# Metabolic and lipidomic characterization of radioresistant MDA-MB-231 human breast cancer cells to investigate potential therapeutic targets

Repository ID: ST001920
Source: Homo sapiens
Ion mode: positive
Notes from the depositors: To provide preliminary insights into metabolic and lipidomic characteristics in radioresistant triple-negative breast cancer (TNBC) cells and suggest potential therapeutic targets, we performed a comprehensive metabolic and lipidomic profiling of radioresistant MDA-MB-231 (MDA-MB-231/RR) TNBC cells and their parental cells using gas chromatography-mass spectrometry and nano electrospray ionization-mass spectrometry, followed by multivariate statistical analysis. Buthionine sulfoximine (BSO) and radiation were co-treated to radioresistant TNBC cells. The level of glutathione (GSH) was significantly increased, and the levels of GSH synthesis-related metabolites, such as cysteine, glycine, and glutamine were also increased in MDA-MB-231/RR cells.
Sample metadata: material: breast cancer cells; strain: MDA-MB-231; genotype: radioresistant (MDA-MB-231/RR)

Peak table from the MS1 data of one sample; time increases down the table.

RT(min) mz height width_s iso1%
0.99 833.1 3.2e4 4 -
0.99 774.6 2.7e4 4 -
0.99 614.6 2.3e4 5 -
0.99 829.4 2.0e4 1 -
0.99 895.4 3.4e4 8 -
0.99 622.9 2.9e4 9 -
0.99 718.6 2.3e4 3 -
0.99 783.6 2.2e4 4 -
0.99 642.3 2.0e4 2 -
0.99 986.3 3.4e4 4 -
0.99 831.8 2.9e4 9 -
0.99 798.8 2.8e4 1 -
0.99 564.1 2.7e4 5 -
0.99 641.4 2.5e4 3 -
0.99 794.6 2.4e4 4 -
0.99 984.8 2.3e4 2 -
0.99 782.5 2.2e4 8 -
0.99 895.8 4.2e4 13 68
0.99 758.2 4.1e4 2 -
0.99 595.5 3.6e4 5 -
0.99 789.8 3.6e4 6 -
0.99 508.7 3.0e4 7 -
0.99 733.5 2.8e4 9 -
0.99 834.9 2.4e4 13 -
0.99 986.2 2.4e4 3 68
0.99 615.9 2.1e4 7 -
0.99 1039.3 2.1e4 3 -
0.99 642.8 2.0e4 6 -
0.99 789.2 4.1e4 7 -
0.99 563.4 3.4e4 7 -
0.99 746.7 3.4e4 1 33
0.99 1037.0 2.6e4 6 -
0.99 685.3 2.6e4 3 -
0.99 844.1 2.2e4 1 -
0.99 747.5 2.1e4 4 -
1.00 818.0 4.2e4 5 -
1.00 720.5 4.2e4 7 -
1.00 799.1 3.7e4 3 -
1.00 896.1 3.5e4 4 82
1.00 784.1 3.0e4 4 -
1.00 575.9 2.9e4 3 -
1.00 748.3 2.6e4 11 -
1.00 1032.0 2.1e4 1 99
1.00 759.7 2.4e4 2 -
1.00 730.4 2.0e4 6 -
1.00 825.9 2.0e4 7 -
1.00 609.7 3.9e4 13 -
1.00 1036.4 3.6e4 13 -
1.00 703.6 3.2e4 6 -
1.00 824.0 2.7e4 3 -
1.00 830.4 2.6e4 11 78
1.00 613.8 2.3e4 3 -
1.00 826.3 2.0e4 7 -
1.00 617.2 2.0e4 6 -
1.00 810.8 2.7e4 3 -
1.00 797.2 2.6e4 5 -
1.00 1038.0 2.1e4 1 -
1.01 907.0 2.2e4 1 -
1.01 805.9 2.2e4 3 -
1.01 897.7 2.0e4 2 -
1.01 579.5 3.3e4 3 -
1.01 824.4 2.6e4 11 -
1.01 791.3 2.5e4 5 -
1.01 532.3 3.4e4 3 -
1.01 641.1 3.2e4 12 -
1.01 508.7 2.8e4 9 -
1.01 623.3 2.4e4 4 -
1.01 631.1 2.1e4 5 -
1.01 763.2 2.1e4 5 -
1.01 584.4 2.1e4 1 -
1.01 662.5 2.1e4 1 -
1.01 816.5 3.7e4 12 -
1.01 687.2 2.8e4 5 -
1.01 597.0 2.7e4 6 -
1.01 812.5 2.5e4 9 -
1.01 598.5 2.4e4 5 -
1.01 785.8 4.1e4 4 -
1.01 732.3 3.0e4 2 68
1.01 894.8 2.6e4 5 -
1.02 896.5 3.3e4 13 -
1.02 776.3 2.8e4 5 -
1.02 609.6 2.6e4 1 -
1.02 684.7 2.2e4 3 -
1.02 1038.6 2.5e4 15 -
1.02 768.4 2.4e4 4 -
1.02 523.0 2.4e4 13 -
1.02 822.2 2.1e4 4 -
1.02 584.6 3.7e4 1 -
1.02 1014.3 3.5e4 17 -
1.02 1036.7 3.0e4 11 -
1.02 1035.4 2.9e4 2 -
1.02 1038.1 2.5e4 6 -
1.02 643.1 2.3e4 8 -
1.02 587.1 2.1e4 5 -
1.02 598.1 2.0e4 7 -
1.02 583.3 2.0e4 2 -
1.02 1009.1 4.1e4 6 -
1.02 613.0 3.2e4 3 -
1.02 595.5 3.1e4 1 -
1.02 607.9 3.0e4 4 -
